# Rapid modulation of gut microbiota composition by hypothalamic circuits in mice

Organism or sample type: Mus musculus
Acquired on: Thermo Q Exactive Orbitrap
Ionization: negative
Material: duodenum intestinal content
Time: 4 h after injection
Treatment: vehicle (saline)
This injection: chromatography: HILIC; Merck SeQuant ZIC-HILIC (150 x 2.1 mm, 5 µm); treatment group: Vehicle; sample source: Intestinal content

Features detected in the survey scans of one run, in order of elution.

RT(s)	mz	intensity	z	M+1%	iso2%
962	126.032	1.6e5	-	-	-
962	229.005	9.3e4	-	-	-
962	327.233	7.7e4	-	-	-
962	441.210	4.3e4	-	-	-
962	166.015	2.6e4	-	-	-
965	91.026	1.7e5	-	-	-
965	246.988	6.3e4	-	-	-
965	163.041	5.3e4	-	-	-
965	98.026	4.4e4	-	-	-
965	437.291	4.1e4	-	-	-
965	73.030	3.6e4	-	-	-
969	318.143	5.9e5	-	-	-
969	309.132	5.7e5	1	15	-
969	222.050	4.1e5	-	-	-
969	331.114	2.3e5	-	-	-
969	162.071	2.2e5	-	-	-
969	231.061	1.7e5	-	-	-
969	190.040	1.7e5	-	-	-
969	155.060	1.5e5	-	-	-
969	137.037	9.5e4	-	-	-
969	322.152	6.4e4	-	-	-
969	268.042	4.8e4	-	-	-
969	312.929	3.9e4	-	-	-
972	239.040	3.3e5	-	-	-
972	340.125	2.3e5	-	-	-
972	248.051	1.5e5	-	-	-
972	132.031	1.4e5	-	-	-
972	290.037	9.9e4	-	-	-
972	315.204	9.6e4	-	-	-
972	253.987	8.4e4	-	-	-
972	162.078	8.3e4	-	-	-
972	212.021	7.9e4	-	-	-
972	177.041	5.4e4	-	-	-
972	274.011	4.9e4	-	-	-
972	217.120	4.3e4	-	-	-
972	221.032	3.9e4	-	-	-
972	173.058	3.4e4	-	-	-
972	328.027	3.1e4	-	-	-
975	144.047	5.0e4	-	-	-
978	596.279	8.6e4	-	-	-
981	90.981	4.0e5	-	-	-
981	235.954	3.5e5	-	-	-
981	132.869	3.2e5	-	-	-
981	182.982	1.3e5	-	-	-
981	416.251	1.2e5	-	-	-
981	162.941	4.2e4	-	-	-
985	194.104	5.2e4	-	-	-
985	173.083	3.5e4	-	-	-
985	244.985	2.6e4	-	-	-
988	75.009	4.1e5	-	-	-
988	116.073	3.0e4	-	-	-
991	393.221	4.7e5	-	-	-
991	347.216	2.8e5	-	-	-
991	174.103	2.4e5	-	-	-
991	236.100	2.3e5	-	-	-
991	584.323	2.1e5	-	-	-
991	410.211	1.4e5	-	-	-
991	209.082	1.2e5	-	-	-
991	369.198	8.2e4	-	-	-
991	415.203	6.6e4	-	-	-
991	251.115	3.6e4	-	-	-
991	114.057	3.3e4	-	-	-
994	241.092	4.6e5	-	-	-
994	68.996	4.3e5	-	-	-
994	533.104	1.6e5	-	-	-
994	229.004	1.1e5	-	-	-
994	276.138	8.0e4	-	-	-
994	319.035	7.0e4	-	-	-
994	442.267	6.6e4	-	-	-
994	386.241	6.1e4	-	-	-
994	114.021	5.2e4	-	-	-
997	373.221	1.1e5	-	-	-
997	272.173	7.9e4	-	-	-
997	309.079	6.0e4	-	-	-
997	115.016	5.4e4	-	-	-
997	127.053	3.3e4	-	-	-
1001	91.028	3.5e5	-	-	-
1001	255.110	3.3e5	-	-	-
1001	168.079	1.2e5	-	-	-
1004	187.862	3.3e5	-	-	-
1004	162.840	3.3e5	-	-	-
1004	160.843	2.8e5	-	-	-
1004	189.859	2.0e5	-	-	-
1004	207.919	9.0e4	-	-	-
1004	315.204	7.0e4	-	-	-
1007	296.136	9.2e4	-	-	-
1007	143.072	2.9e4	-	-	-
1010	68.996	4.0e5	-	-	-
1010	90.980	3.2e5	-	-	-
1010	182.998	1.3e5	-	-	-
1010	288.094	1.2e5	-	-	-
1010	573.210	7.5e4	-	-	-
1010	164.948	5.8e4	-	-	-
1010	403.307	4.7e4	-	-	-
1010	134.001	4.7e4	-	-	-
1010	229.937	4.2e4	-	-	-
1010	118.024	3.9e4	-	-	-
1010	140.013	2.8e4	-	-	-
1013	235.954	7.5e5	-	-	-
1013	140.987	4.8e5	-	-	-
1013	75.009	4.3e5	-	-	-
1013	273.020	3.7e5	-	-	-
1013	208.935	2.0e5	-	-	-
1013	331.198	1.9e5	-	-	-
1013	213.086	1.6e5	-	-	-
1013	127.016	1.6e5	-	-	-
1013	345.214	1.6e5	-	-	-
1013	291.028	1.4e5	-	-	-
1013	236.953	8.2e4	-	-	-
1013	210.932	7.8e4	-	-	-
1013	313.931	7.7e4	-	-	-
1013	185.013	7.3e4	-	-	-
1013	568.310	6.9e4	-	-	-
1013	255.010	6.1e4	-	-	-
1013	262.989	5.4e4	-	-	-
1013	243.062	5.0e4	-	-	-
1013	300.901	3.8e4	-	-	-
1013	165.031	3.0e4	-	-	-
1017	145.099	7.4e5	-	-	-
1017	218.964	2.6e5	-	-	-
1017	172.959	2.1e5	-	-	-
1017	192.034	6.9e4	-	-	-
1017	126.021	6.0e4	-	-	-
1017	274.177	5.7e4	-	-	-
1017	119.036	5.1e4	-	-	-
1017	152.997	3.5e4	-	-	-
1017	306.077	3.2e4	-	-	-
1017	232.926	3.1e4	-	-	-
1020	436.220	1.6e5	-	-	-
1020	460.252	6.0e4	-	-	-
1020	574.310	5.5e4	-	-	-
1023	68.996	4.0e5	-	-	-
1023	244.167	2.1e5	-	-	-
1023	164.958	6.1e4	-	-	-
1023	174.042	4.6e4	-	-	-
1023	295.228	3.0e4	-	-	-
1023	165.076	3.0e4	-	-	-
1026	225.100	5.5e5	-	-	-
1026	91.027	4.1e5	-	-	-
1026	182.986	3.2e5	-	-	-
1026	96.010	5.5e4	-	-	-
1026	248.078	3.8e4	-	-	-
1026	208.974	3.7e4	-	-	-
1026	125.000	3.2e4	-	-	-
1026	73.030	3.0e4	-	-	-
1029	88.005	6.3e4	-	-	-
1029	400.279	3.3e4	-	-	-
1029	407.280	2.7e4	-	-	-
1033	255.110	3.0e5	-	-	-
1033	473.226	2.2e5	-	-	-
1033	129.057	2.1e5	-	-	-
1033	90.994	1.2e5	-	-	-
1033	159.973	1.1e5	-	-	-
1033	428.251	1.1e5	-	-	-
1033	91.991	5.5e4	-	-	-
1033	69.009	4.7e4	-	-	-
1033	236.005	3.2e4	-	-	-
1036	91.015	1.3e5	-	-	-
1036	142.983	7.9e4	-	-	-
1036	217.992	5.6e4	-	-	-
1036	132.068	4.2e4	-	-	-
1036	139.005	4.1e4	-	-	-
1036	219.963	3.2e4	-	-	-
1039	277.013	7.4e4	-	-	-
1039	313.188	6.4e4	-	-	-
1039	181.948	4.0e4	-	-	-
1039	131.084	3.2e4	-	-	-
1039	127.941	3.1e4	-	-	-
1045	68.996	4.2e5	-	-	-
1045	181.038	4.6e4	-	-	-
1045	129.938	3.3e4	-	-	-
1045	146.924	2.9e4	-	-	-
1045	146.066	2.7e4	-	-	-
1048	155.875	4.0e4	-	-	-
1048	194.990	2.7e4	-	-	-
1052	248.922	1.1e5	-	-	-
1052	237.950	6.1e4	-	-	-
1052	161.844	3.9e4	-	-	-
1055	282.121	9.0e4	-	-	-
1055	104.955	5.1e4	-	-	-
1055	173.083	5.1e4	-	-	-
1055	153.032	2.7e4	-	-	-
1058	241.094	8.7e4	-	-	-
1058	146.973	4.8e4	-	-	-
1058	343.894	3.8e4	-	-	-
1061	217.120	3.9e4	-	-	-
1064	268.105	1.7e5	-	-	-
1064	211.084	1.5e5	-	-	-
1064	92.011	1.0e5	-	-	-
1064	102.021	5.8e4	-	-	-
1064	316.948	4.1e4	-	-	-
1064	146.029	4.0e4	-	-	-
1064	124.042	3.9e4	-	-	-
1068	176.918	9.1e4	-	-	-
1068	181.939	7.1e4	-	-	-
1068	238.932	4.7e4	-	-	-
1068	144.925	2.9e4	-	-	-
1071	125.026	3.8e4	-	-	-
1074	146.984	4.1e4	-	-	-
1077	244.141	1.9e5	-	-	-
